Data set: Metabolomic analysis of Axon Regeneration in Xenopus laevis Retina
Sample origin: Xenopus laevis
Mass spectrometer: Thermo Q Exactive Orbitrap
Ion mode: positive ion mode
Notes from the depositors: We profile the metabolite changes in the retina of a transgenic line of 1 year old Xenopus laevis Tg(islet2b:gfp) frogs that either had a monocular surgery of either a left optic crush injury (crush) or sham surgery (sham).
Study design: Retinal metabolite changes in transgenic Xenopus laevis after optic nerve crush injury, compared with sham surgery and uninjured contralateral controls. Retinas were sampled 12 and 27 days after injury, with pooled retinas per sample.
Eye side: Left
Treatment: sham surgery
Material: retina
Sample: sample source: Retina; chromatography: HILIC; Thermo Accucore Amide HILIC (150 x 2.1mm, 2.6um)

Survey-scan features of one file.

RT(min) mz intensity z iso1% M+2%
3.27 273.1666 2.9e5 - - -
3.27 205.0791 2.9e5 - - -
3.27 342.3359 2.9e5 1 27 -
3.27 153.1384 2.9e5 - - -
3.27 228.2317 2.9e5 1 13 -
3.27 203.1751 2.8e5 - - -
3.27 132.1018 2.7e5 - - -
3.27 620.4349 2.7e5 1 41 -
3.27 348.3251 2.7e5 - - -
3.27 312.2889 2.7e5 - - -
3.27 258.2785 2.6e5 1 14 -
3.27 270.2785 2.5e5 - - -
3.27 305.1563 2.5e5 - - -
3.27 127.1229 2.5e5 - - -
3.27 261.1303 2.5e5 - - -
3.27 316.2110 2.3e5 1 23 -
3.27 199.1800 2.1e5 - - -
3.27 664.4610 2.1e5 1 38 -
3.27 277.1134 2.0e5 - - -
3.27 242.2836 2.0e5 - - -
3.27 488.3567 1.9e5 1 22 -
3.27 184.1118 1.9e5 - - -
3.27 208.1691 1.8e5 - - -
3.27 116.1071 1.8e5 - - -
3.27 296.2940 1.7e5 - - -
3.27 160.1330 1.7e5 - - -
3.27 165.1384 1.7e5 - - -
3.27 119.1180 1.6e5 - - -
3.27 195.1225 1.6e5 - - -
3.27 150.1275 1.6e5 - - -
3.27 185.1646 1.6e5 - - -
3.27 368.3515 1.6e5 - - -
3.27 368.4241 1.6e5 - - -
3.27 241.1694 1.6e5 - - -
3.27 178.1587 1.6e5 - - -
3.27 181.1696 1.5e5 - - -
3.27 208.1176 1.5e5 - - -
3.27 366.2911 1.5e5 - - -
3.27 230.2473 1.5e5 - - -
3.27 176.1431 1.5e5 - - -
3.27 270.3148 1.4e5 - - -
3.27 144.9819 1.4e5 - - -
3.27 268.1690 1.4e5 - - -
3.27 226.1586 1.4e5 - - -
3.27 190.0859 1.4e5 - - -
3.27 251.1847 1.4e5 - - -
3.27 188.1641 1.4e5 - - -
3.27 179.1539 1.4e5 - - -
3.27 564.3574 1.4e5 - - -
3.27 340.3203 1.4e5 - - -
3.27 566.3439 1.4e5 - - -
3.27 183.1853 1.4e5 - - -
3.27 349.1823 1.3e5 - - -
3.27 198.0973 1.3e5 - - -
3.27 286.3097 1.3e5 - - -
3.27 198.1597 1.3e5 - - -
3.27 190.1587 1.3e5 - - -
3.27 236.1501 1.3e5 - - -
3.27 164.1431 1.2e5 - - -
3.27 163.1227 1.2e5 - - -
3.27 180.0587 1.2e5 - - -
3.27 610.3699 1.2e5 - - -
3.27 338.2598 1.2e5 - - -
3.27 242.1533 1.2e5 - - -
3.27 654.3959 1.2e5 - - -
3.27 228.1378 1.1e5 - - -
3.27 374.3407 1.1e5 - - -
3.27 218.1899 1.1e5 - - -
3.27 91.0545 1.1e5 - - -
3.33 178.0719 1.4e5 - - -
3.33 115.1229 1.2e5 - - -
3.34 834.5987 7.1e5 1 54 13
3.34 804.5515 4.9e5 1 51 -
3.34 879.5701 3.8e5 1 57 -
3.34 87.0920 3.2e5 - - -
3.34 832.5828 3.1e5 1 63 -
3.34 780.5519 2.8e5 1 50 -
3.34 730.5359 2.0e5 1 40 -
3.34 782.5683 1.5e5 1 58 -
3.36 200.1655 1.2e6 1 6 -
3.36 760.5831 1.2e6 1 45 12
3.36 146.1172 1.2e6 - - -
3.36 195.1487 1.0e6 1 11 -
3.36 95.0607 8.1e5 1 7 -
3.36 167.1539 7.5e5 - - -
3.36 305.3023 7.5e5 - - -
3.36 233.2006 7.2e5 1 14 -
3.36 105.1105 6.9e5 - - -
3.36 88.1125 6.5e5 - - -
3.36 209.1643 6.3e5 - - -
3.36 123.0790 6.1e5 1 8 -
3.36 314.3043 6.1e5 1 22 -
3.36 271.2735 5.6e5 - - -
3.36 299.3128 5.5e5 1 10 -
3.36 285.2892 5.4e5 - - -
3.36 299.3048 5.3e5 1 19 -
3.36 313.3203 4.8e5 - - -
3.36 324.1502 4.6e5 1 17 -
3.36 101.1157 4.5e5 - - -
3.36 228.2680 4.4e5 - - -
3.36 352.1814 4.4e5 1 26 -
3.36 79.9902 4.2e5 - - -
3.36 282.3148 4.0e5 1 18 30
3.36 758.5673 3.9e5 1 47 -
3.36 102.1279 3.7e5 - - -
3.36 198.1273 3.7e5 - - -
3.36 263.0882 3.6e5 1 19 -
3.36 111.0917 3.3e5 - - -
3.36 87.1002 3.3e5 - - -
3.36 97.0763 3.0e5 - - -
3.36 284.3239 2.9e5 - - -
3.36 532.3828 2.8e5 - - -
3.36 191.1538 2.7e5 - - -
3.36 69.0453 2.6e5 - - -
3.36 326.3772 2.5e5 - - -
3.36 316.3201 2.5e5 - - -
3.36 414.3354 2.4e5 - - -
3.36 202.1797 2.3e5 - - -
3.36 155.1175 2.3e5 - - -
3.36 127.1228 2.3e5 - - -
3.36 203.1750 2.2e5 - - -
3.36 153.1383 2.2e5 - - -
3.36 270.2784 2.1e5 - - -
3.36 342.3357 2.1e5 - - -
3.36 318.2783 2.1e5 - - -
3.36 118.0863 2.1e5 - - -
3.36 205.1330 2.1e5 - - -
3.36 378.1969 1.9e5 1 19 -
3.36 212.1487 1.9e5 - - -
3.36 339.2000 1.8e5 - - -
3.36 101.1076 1.7e5 - - -
3.36 708.4872 1.7e5 1 39 -
3.36 217.1042 1.7e5 - - -
3.36 165.1383 1.6e5 - - -
3.36 82.0530 1.6e5 - - -
3.36 272.2576 1.6e5 - - -
3.36 277.1133 1.5e5 - - -
3.36 273.1665 1.5e5 - - -
3.36 136.1118 1.5e5 - - -
3.36 368.4240 1.5e5 1 24 -
3.36 746.6037 1.5e5 1 42 -
3.36 132.1017 1.5e5 - - -
3.36 227.1207 1.4e5 - - -
3.36 240.1798 1.4e5 - - -
3.36 366.2911 1.3e5 - - -
3.36 114.1278 1.3e5 - - -
3.36 854.5673 1.3e5 1 55 -
3.36 193.1331 1.3e5 - - -
3.36 284.2060 1.3e5 - - -
3.36 296.2940 1.3e5 - - -
3.36 308.2422 1.2e5 - - -
3.36 143.1176 1.2e5 - - -
3.36 368.3513 1.2e5 - - -
3.36 150.1274 1.2e5 - - -
3.36 116.1070 1.2e5 - - -
3.36 176.1430 1.2e5 - - -
3.36 184.1117 1.1e5 - - -
3.36 181.1331 1.1e5 - - -
3.36 268.2110 1.1e5 - - -
3.36 298.3458 1.1e5 - - -
3.47 332.3300 1.0e6 - - -
3.47 248.2213 1.0e6 1 14 -
3.47 137.0455 9.7e5 1 5 -
3.47 256.2990 8.7e5 1 18 -
3.47 304.2989 8.6e5 1 22 3
3.47 279.0925 8.2e5 1 19 -
3.47 298.3095 7.3e5 1 19 -
3.47 198.1847 6.2e5 1 16 -
3.47 300.3251 5.1e5 1 21 -
3.47 200.1654 4.4e5 1 9 -
3.47 195.1487 3.8e5 1 14 -
3.47 182.1032 3.0e5 - - -
3.47 113.1073 2.8e5 - - -
3.47 146.1172 2.8e5 - - -
3.47 130.1588 2.7e5 - - -
3.47 271.2735 2.6e5 - - -
3.47 318.2912 2.3e5 1 20 17
3.47 360.3612 2.3e5 - - -
3.47 299.3047 2.2e5 - - -
3.47 314.3043 2.0e5 1 24 -
3.47 285.2891 1.9e5 1 18 -
3.47 324.1501 1.9e5 - - -
3.47 167.1538 1.9e5 - - -
3.47 114.0662 1.8e5 - - -
3.47 214.1810 1.8e5 - - -
3.47 209.1643 1.7e5 - - -
3.47 166.0719 1.7e5 - - -
3.47 313.3202 1.6e5 1 22 -
3.47 734.5687 1.6e5 - - -
3.47 352.1813 1.5e5 1 25 -
3.47 388.2528 1.4e5 1 17 -
3.47 243.1485 1.3e5 - - -
3.47 308.2421 1.2e5 1 17 -
3.47 202.1796 1.1e5 - - -
3.47 228.2679 1.1e5 - - -
3.47 154.0719 1.1e5 - - -
3.48 282.3147 1.4e5 - - -
3.54 74.0970 1.1e6 - - -
3.55 219.1486 1.2e6 1 14 -
3.55 298.3095 1.2e6 1 18 5
3.55 210.1483 1.2e6 1 14 7
3.55 279.0925 1.0e6 - - -
3.55 300.3252 8.0e5 1 16 -
3.55 198.1847 7.0e5 1 13 -
3.55 146.1172 6.0e5 1 7 -
3.55 200.1655 6.0e5 1 6 -
3.55 195.1487 5.9e5 1 11 -
3.55 113.1074 4.9e5 1 8 -
3.55 125.1072 4.6e5 1 7 -
3.55 182.1032 4.5e5 1 7 -
3.55 81.0452 4.5e5 - - -
3.55 123.0790 4.3e5 - - -
3.55 155.1539 4.1e5 1 10 -
3.55 360.3613 3.6e5 1 27 -
3.55 167.1539 3.5e5 - - -
3.55 139.1226 3.3e5 1 9 -
3.55 318.2912 3.1e5 - - -
3.55 285.2891 2.9e5 - - -
3.55 414.3353 2.7e5 1 33 -
3.55 155.1175 2.5e5 - - -
3.55 127.1228 2.5e5 - - -
3.55 282.3147 2.3e5 - - -
3.55 118.1226 2.3e5 - - -
3.55 233.2006 2.2e5 1 16 -
3.55 114.0662 2.1e5 - - -
3.55 214.1811 2.0e5 - - -
3.55 166.0719 2.0e5 - - -
3.55 158.1536 1.9e5 - - -
3.55 352.1814 1.9e5 - - -
3.55 426.3564 1.9e5 1 35 -
3.55 344.2268 1.8e5 1 16 19
3.55 153.1382 1.8e5 - - -
3.55 126.1276 1.8e5 - - -
3.55 263.0881 1.8e5 1 17 -
3.55 202.1796 1.8e5 - - -
3.55 181.1330 1.7e5 - - -
3.55 191.1538 1.7e5 - - -
3.55 532.3828 1.7e5 1 30 -
3.55 114.1277 1.7e5 - - -
3.55 118.0862 1.6e5 - - -
3.55 170.1284 1.6e5 - - -
3.55 378.1969 1.6e5 1 29 -
3.55 316.3201 1.6e5 1 23 -
3.55 346.3093 1.5e5 1 32 -
3.55 228.2680 1.5e5 - - -
3.55 143.1176 1.4e5 - - -
3.55 132.1017 1.4e5 - - -
3.55 342.3356 1.4e5 - - -
3.55 243.1485 1.3e5 - - -
3.55 178.0719 1.3e5 - - -
3.55 171.1487 1.3e5 - - -
3.55 82.0530 1.3e5 - - -
3.55 205.1330 1.3e5 - - -
3.55 129.1021 1.3e5 - - -
3.55 208.1174 1.3e5 - - -
3.55 548.2732 1.2e5 - - -
3.55 136.1118 1.2e5 - - -
3.55 205.0789 1.2e5 - - -
3.55 236.1500 1.2e5 - - -
3.55 195.1222 1.2e5 - - -
3.55 316.2110 1.1e5 - - -
3.57 599.3797 1.3e5 1 38 -
3.59 301.2840 1.1e6 - - -
3.59 102.0915 6.3e5 - - -
3.59 95.0607 4.6e5 - - -
3.59 81.0452 4.5e5 - - -
3.59 97.0763 1.7e5 - - -
3.59 88.1124 1.5e5 - - -
3.59 102.0551 1.2e5 - - -
3.59 79.9902 1.2e5 - - -
3.71 152.0563 2.4e5 - - -
3.73 102.1279 1.2e6 - - -
3.80 104.1071 1.0e6 - - -
3.80 103.1313 1.7e5 - - -
3.87 219.1486 2.4e5 - - -
3.87 146.1172 1.3e5 - - -
3.88 113.1073 1.0e6 - - -
3.88 118.1226 1.0e6 - - -
3.88 414.3353 2.7e5 1 26 -
3.88 105.1105 1.2e5 - - -
3.94 84.0578 4.2e5 - - -
3.95 138.0658 9.6e5 - - -
3.97 500.2753 9.7e5 - - -
3.97 502.2910 8.8e5 - - -
3.97 546.3534 8.2e5 - - -
3.97 524.3694 7.2e5 1 28 -
3.97 468.3068 6.5e5 - - -
3.97 184.0727 6.3e5 - - -
3.97 508.3380 4.5e5 1 34 -
3.97 518.3223 4.5e5 1 26 -
3.97 492.3066 4.0e5 1 23 19
3.97 528.3068 2.7e5 1 29 -
3.97 197.1139 2.5e5 - - -
3.97 482.3224 2.2e5 1 18 -
3.97 182.1031 1.7e5 - - -
3.97 195.1486 1.7e5 - - -
3.97 881.5122 1.5e5 1 67 -
3.97 734.5672 1.4e5 - - -
3.97 548.3691 1.3e5 - - -
3.97 142.0827 1.3e5 - - -
3.97 169.0827 1.2e5 - - -
3.99 105.0424 6.1e5 - - -
3.99 71.0245 5.1e5 - - -
3.99 96.0558 3.1e5 - - -
3.99 143.1175 2.4e5 - - -
3.99 480.3068 2.2e5 1 29 -
3.99 590.3195 1.3e5 - - -
3.99 836.5190 1.2e5 1 62 -
3.99 159.1568 1.2e5 - - -
4.01 138.0658 1.3e6 - - -
4.01 72.0813 6.0e5 - - -
4.01 100.0395 2.4e5 - - -
4.01 77.0714 1.4e5 - - -
4.02 98.0432 1.3e5 - - -
4.02 67.0296 1.2e5 - - -
4.04 198.0971 1.3e5 - - -
4.06 141.1382 1.3e6 1 11 -
4.06 570.3536 1.2e6 1 45 -
4.06 626.3906 1.2e6 1 33 -
4.06 158.1535 1.1e6 - - -
4.06 329.3150 1.0e6 1 22 -
4.06 137.0454 9.9e5 1 8 -
4.06 279.0923 9.6e5 1 22 -
4.06 105.0424 9.5e5 - - -
4.06 97.0762 8.9e5 1 6 -
4.06 246.2055 7.2e5 1 12 -
4.06 332.3298 6.8e5 1 24 -
4.06 304.2987 6.4e5 1 19 -
4.06 256.2989 6.2e5 - - -
4.06 414.3351 5.9e5 - - -
4.06 498.3442 5.3e5 - - -
4.06 298.3093 5.1e5 - - -
4.06 580.4064 5.0e5 1 29 -
4.06 571.3465 4.1e5 - - -
4.06 732.5512 4.0e5 1 45 -
4.06 806.5669 3.8e5 1 58 -
4.06 269.0870 3.8e5 - - -
4.06 554.3911 3.2e5 1 28 -
4.06 568.3609 3.1e5 - - -
4.06 760.5827 3.1e5 1 52 -
4.06 182.1283 3.0e5 - - -
4.06 552.3750 2.9e5 1 30 -
4.06 300.3249 2.8e5 1 27 -
4.06 210.1481 2.7e5 - - -
4.06 155.1174 2.5e5 - - -
4.06 170.1282 2.5e5 - - -
4.06 501.2788 2.5e5 - - -
4.06 167.1174 2.5e5 - - -
4.06 186.1483 2.4e5 - - -
4.06 144.1379 2.4e5 - - -
4.06 154.0718 2.3e5 - - -
4.06 130.1224 2.3e5 - - -
4.06 248.2211 2.3e5 - - -
4.06 208.1173 2.3e5 - - -
4.06 880.5091 2.2e5 - - -
4.06 360.3609 2.2e5 - - -
4.06 193.0827 2.2e5 - - -
4.06 620.4347 2.1e5 1 28 -
4.06 324.1500 2.1e5 - - -
4.06 547.3568 2.1e5 - - -
4.06 568.3564 2.0e5 - - -
4.06 88.1124 2.0e5 - - -
4.06 300.2007 2.0e5 - - -
4.06 878.5660 1.9e5 1 59 -
4.06 834.5980 1.9e5 1 69 -
4.06 317.2788 1.9e5 - - -
4.06 576.4085 1.9e5 1 36 -
4.06 546.3439 1.8e5 - - -
4.06 99.0919 1.7e5 - - -
4.06 516.3065 1.7e5 - - -
4.06 503.2943 1.7e5 - - -
4.06 158.1171 1.7e5 - - -
4.06 205.0788 1.6e5 - - -
4.06 532.3824 1.6e5 - - -
4.06 469.3102 1.5e5 - - -
4.06 758.5666 1.5e5 - - -
4.06 149.0818 1.5e5 - - -
4.06 804.5506 1.5e5 - - -
4.06 178.0718 1.3e5 - - -
4.06 432.2788 1.3e5 - - -
4.06 478.2912 1.3e5 - - -
4.06 488.3564 1.2e5 - - -
4.06 159.1123 1.2e5 - - -
4.06 271.2734 1.2e5 - - -
4.06 153.0533 1.2e5 - - -
4.06 584.3326 1.1e5 - - -
4.06 703.5723 1.1e5 - - -
4.06 198.1846 1.1e5 - - -
4.08 322.2398 1.8e5 - - -
4.08 83.0684 1.4e5 - - -
4.11 136.0502 3.4e5 - - -
4.11 521.3330 2.1e5 - - -
4.13 83.0527 1.4e5 - - -
4.15 100.0871 1.1e6 - - -
4.15 578.9036 3.8e5 - - -
4.15 210.1091 2.7e5 - - -
4.15 564.8881 2.7e5 - - -
4.15 199.0005 1.7e5 - - -
4.15 554.9035 1.5e5 - - -
4.15 550.8722 1.4e5 - - -
